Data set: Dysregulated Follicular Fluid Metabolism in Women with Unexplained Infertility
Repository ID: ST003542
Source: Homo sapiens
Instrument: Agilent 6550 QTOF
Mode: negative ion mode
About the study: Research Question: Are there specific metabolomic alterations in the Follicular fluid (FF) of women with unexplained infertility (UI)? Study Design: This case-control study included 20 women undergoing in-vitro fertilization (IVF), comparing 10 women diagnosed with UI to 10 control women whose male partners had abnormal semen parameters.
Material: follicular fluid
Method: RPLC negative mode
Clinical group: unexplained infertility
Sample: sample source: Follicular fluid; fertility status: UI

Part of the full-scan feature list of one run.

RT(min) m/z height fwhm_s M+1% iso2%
16.01 260.7854 3.8e3 199 - -
16.01 717.0179 3.8e3 309 - -
16.08 390.9975 6.8e3 288 - -
16.14 256.9922 4.1e3 20 - -
16.14 709.0183 4.0e3 304 - -
16.14 789.0209 3.9e3 273 - -
16.14 759.0208 3.6e3 301 - -
16.20 475.0026 5.6e3 292 - -
16.20 425.0015 5.5e3 293 - -
16.20 290.9947 5.0e3 40 - -
16.20 669.0148 4.4e3 294 - -
16.20 197.0017 3.7e3 281 - -
16.20 270.7972 3.6e3 217 - -
16.23 316.9916 6.6e3 277 - -
16.23 685.0168 4.3e3 292 - -
16.34 615.0121 4.6e3 296 - -
16.40 501.0058 5.3e3 282 - -
16.40 571.0101 4.5e3 297 - -
16.40 701.0172 4.3e3 289 - -
16.40 264.7804 4.1e3 208 - -
16.47 293.1782 2.0e4 263 17 -
16.47 421.2261 1.5e4 272 23 -
16.47 242.9872 1.3e4 259 - -
16.47 266.9896 1.1e4 251 - -
16.47 180.9897 1.1e4 255 - -
16.47 204.9898 1.1e4 269 - -
16.47 216.9901 9.9e3 263 - -
16.47 192.9896 9.7e3 258 - -
16.47 304.9903 9.6e3 107 - -
16.47 230.9886 8.5e3 232 - -
16.47 170.9876 8.2e3 262 - -
16.47 280.9914 7.6e3 282 - -
16.47 282.9819 7.6e3 37 - -
16.47 368.9980 7.4e3 275 - -
16.47 286.9945 7.3e3 266 - -
16.47 292.9887 7.2e3 260 - -
16.47 298.9958 6.9e3 281 - -
16.47 248.9949 6.9e3 271 - -
16.47 324.9953 6.8e3 275 - -
16.47 374.9968 6.8e3 282 - -
16.47 308.9967 6.8e3 269 - -
16.47 430.9986 6.6e3 277 - -
16.47 419.0010 6.5e3 284 - -
16.47 276.9941 6.5e3 255 - -
16.47 302.9912 6.4e3 282 - -
16.47 342.9942 6.4e3 281 - -
16.47 232.9849 6.3e3 51 - -
16.47 354.9969 6.3e3 286 - -
16.47 318.9953 6.2e3 281 - -
16.47 278.9908 6.2e3 76 - -
16.47 330.9935 6.1e3 126 - -
16.47 363.0011 6.1e3 291 - -
16.47 240.9918 6.1e3 284 - -
16.47 338.9996 6.0e3 275 - -
16.47 408.9985 6.0e3 273 - -
16.47 386.9994 5.9e3 282 - -
16.47 413.0020 5.9e3 301 - -
16.47 283.0001 5.8e3 40 - -
16.47 405.0021 5.8e3 292 - -
16.47 350.9994 5.8e3 282 - -
16.47 300.9972 5.8e3 271 - -
16.47 244.9851 5.7e3 71 - -
16.47 178.9935 5.6e3 273 - -
16.47 453.0016 5.6e3 294 - -
16.47 352.9948 5.5e3 277 - -
16.47 469.0043 5.5e3 284 - -
16.47 415.0004 5.5e3 284 - -
16.47 383.0019 5.4e3 297 - -
16.47 551.0096 5.2e3 301 - -
16.47 262.9951 5.1e3 101 - -
16.47 481.0010 5.1e3 301 - -
16.47 477.0056 5.1e3 306 - -
16.47 461.0029 5.1e3 297 - -
16.47 310.9964 5.1e3 271 - -
16.47 565.0103 5.0e3 293 - -
16.47 601.0124 4.9e3 299 - -
16.47 294.9929 4.9e3 271 - -
16.47 194.9887 4.9e3 259 - -
16.47 270.9818 4.8e3 167 - -
16.47 563.0085 4.8e3 297 - -
16.47 245.0008 4.2e3 68 - -
16.47 146.9876 4.1e3 264 - -
16.47 166.9932 4.0e3 280 - -
16.47 288.9997 3.9e3 275 - -
16.47 337.2042 3.9e3 229 - -
16.47 152.9967 3.7e3 273 - -
16.57 265.1474 5.0e4 252 14 5
16.57 325.1838 3.9e4 212 19 -
16.57 311.1681 3.7e4 21 17 -
16.57 339.1993 2.5e4 205 23 -
16.57 309.1731 1.0e4 194 - -
16.57 297.1522 1.0e4 248 - -
16.57 218.9899 8.1e3 258 - -
16.57 110.9753 7.4e3 21 - -
16.57 130.9923 5.5e3 248 - -
16.57 196.9855 5.4e3 260 - -
16.57 250.9966 5.3e3 262 - -
16.57 200.9980 4.7e3 260 - -
16.57 465.3039 4.5e3 63 - -
16.57 353.2001 4.4e3 255 - -
